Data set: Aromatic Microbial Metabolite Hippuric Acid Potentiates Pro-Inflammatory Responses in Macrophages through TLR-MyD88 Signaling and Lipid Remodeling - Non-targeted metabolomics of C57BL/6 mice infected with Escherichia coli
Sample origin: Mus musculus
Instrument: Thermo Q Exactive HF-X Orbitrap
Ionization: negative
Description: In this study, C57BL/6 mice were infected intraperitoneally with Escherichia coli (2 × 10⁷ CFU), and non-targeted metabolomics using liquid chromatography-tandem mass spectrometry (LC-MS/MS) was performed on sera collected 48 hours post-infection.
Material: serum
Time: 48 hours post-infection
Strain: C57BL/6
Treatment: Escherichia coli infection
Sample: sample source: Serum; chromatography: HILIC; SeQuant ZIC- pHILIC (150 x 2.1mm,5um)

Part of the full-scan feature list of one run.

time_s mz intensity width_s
167 582.3425 4.2e6 13
167 437.2675 3.9e6 11
167 115.0399 3.6e6 30
167 604.3266 3.5e6 17
167 459.2520 3.5e6 18
167 131.0712 3.3e6 30
167 518.3256 3.0e6 16
167 121.0406 2.4e6 9
167 481.2363 2.3e6 22
167 457.2363 1.7e6 21
167 190.0543 1.4e6 12
167 365.2333 1.4e6 20
167 488.2786 1.4e6 18
167 619.2897 1.3e6 18
167 285.2071 1.0e6 20
167 349.0025 9.6e5 7
167 522.3569 9.1e5 13
167 363.2179 8.9e5 22
167 566.3257 8.6e5 25
167 145.0504 8.6e5 6
167 137.0243 8.0e5 24
167 461.2684 7.7e5 11
167 480.3098 7.4e5 18
167 763.5620 7.0e5 11
167 542.3257 6.9e5 22
167 325.1843 6.8e5 34
167 391.2856 6.7e5 25
167 483.2521 6.4e5 13
167 533.0210 6.2e5 26
167 173.1011 6.0e5 27
167 180.0193 5.9e5 18
167 507.2519 5.9e5 19
167 130.0872 5.6e5 22
167 248.0963 4.7e5 8
167 492.2497 3.5e5 19
167 236.0929 3.5e5 29
167 490.2943 3.2e5 25
167 431.2199 2.2e5 9
167 281.1759 2.2e5 8
167 450.2629 2.2e5 12
